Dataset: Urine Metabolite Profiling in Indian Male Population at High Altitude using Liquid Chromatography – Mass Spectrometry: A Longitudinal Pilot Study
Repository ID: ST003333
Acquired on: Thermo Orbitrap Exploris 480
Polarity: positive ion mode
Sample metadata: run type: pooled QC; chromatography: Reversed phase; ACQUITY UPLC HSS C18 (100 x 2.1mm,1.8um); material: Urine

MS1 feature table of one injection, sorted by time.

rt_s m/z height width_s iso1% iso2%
278 168.0658 4.0e6 5 - -
278 298.1654 3.7e6 8 - -
278 270.1341 3.2e6 4 - -
278 563.1881 2.7e6 4 - -
278 262.1654 2.5e6 4 - -
278 182.0814 2.4e6 6 - -
278 178.0866 2.3e6 5 - -
279 255.2072 1.4e7 5 15 -
279 376.1246 1.3e7 4 - -
279 231.1343 9.0e6 5 10 -
279 419.1305 6.1e6 4 - -
279 192.1056 5.6e6 4 - -
279 174.0552 5.1e6 5 - -
279 237.1238 4.3e6 5 - -
279 251.1395 4.1e6 5 - -
279 411.2134 3.4e6 7 21 -
279 260.0591 2.6e6 5 - -
279 209.0812 2.3e6 5 - -
279 181.0862 2.3e6 11 - -
279 402.1404 2.2e6 5 - -
279 261.2177 2.0e6 4 - -
279 128.1072 1.9e6 5 - -
280 236.0955 6.6e6 8 - -
280 531.1355 5.6e6 6 23 -
280 293.1137 5.5e6 5 21 -
280 181.0723 5.0e6 8 - -
280 404.1560 2.6e6 4 - -
280 288.0541 2.4e6 5 - -
280 455.1880 2.0e6 5 - -
280 537.1572 1.9e6 4 - -
281 393.2240 1.5e7 8 19 -
281 254.1028 1.2e7 7 11 -
281 276.1810 1.0e7 5 15 -
281 231.1707 9.8e6 4 11 -
281 447.2169 4.9e6 15 23 -
281 243.1708 2.4e6 4 - -
281 299.1606 2.0e6 5 - -
281 235.1081 2.0e6 5 - -
282 292.1219 8.3e6 5 14 14
282 172.0971 7.8e6 4 - -
282 154.0865 7.1e6 4 - -
282 193.0974 6.4e6 3 - -
282 233.0846 6.1e6 5 - -
282 209.1288 5.3e6 8 - -
282 376.1722 4.9e6 6 14 -
282 215.0917 4.1e6 9 - -
282 245.1500 3.4e6 6 - -
282 183.1018 3.3e6 11 - -
282 227.1395 2.2e6 4 - -
282 368.1460 2.2e6 6 - -
282 199.0968 2.0e6 10 - -
282 151.0756 1.9e6 11 - -
283 230.1027 8.5e6 5 13 -
283 207.0485 7.3e6 4 - -
283 750.1740 7.0e6 5 37 -
283 212.0921 5.9e6 5 - -
283 191.1070 5.4e6 5 - -
283 240.1235 5.1e6 4 - -
283 232.1547 4.9e6 4 - -
283 165.0912 4.4e6 7 - -
283 218.1027 3.6e6 4 - -
283 214.1442 3.3e6 5 - -
283 234.1340 3.1e6 5 - -
283 670.2173 3.0e6 6 - -
283 178.0502 2.7e6 5 - -
283 197.0812 2.6e6 17 - -
283 331.0964 2.2e6 5 - -
283 200.0921 2.1e6 6 - -
283 228.0870 2.1e6 5 - -
284 261.1449 1.8e7 5 12 -
284 412.1974 1.0e7 5 27 -
284 204.0688 5.8e6 3 - -
284 229.1187 5.3e6 5 10 -
284 346.2230 4.1e6 5 18 -
284 183.1131 3.3e6 5 - -
284 342.0873 3.2e6 4 - -
284 214.1078 2.5e6 5 - -
284 306.1011 2.5e6 7 - -
284 470.2141 2.2e6 5 - -
284 579.1504 2.1e6 4 - -
285 199.1444 1.4e7 4 8 -
285 165.0549 1.0e7 5 - -
285 204.1597 8.6e6 4 - -
285 201.1601 6.6e6 4 - -
285 207.1132 5.9e6 5 - -
285 366.2031 3.7e6 3 - -
285 361.1038 3.6e6 4 - -
285 158.1178 3.5e6 4 - -
285 354.1401 3.1e6 5 - -
285 150.1028 2.5e6 4 - -
285 183.0655 2.5e6 10 - -
285 186.1491 2.3e6 4 - -
285 251.1031 2.3e6 4 - -
285 157.0862 2.3e6 7 - -
285 167.0818 2.2e6 5 - -
285 262.1190 2.1e6 4 - -
285 162.0222 1.9e6 7 - -
286 344.2074 1.8e7 7 18 -
286 190.0535 1.6e7 4 - -
286 222.0989 9.6e6 4 - -
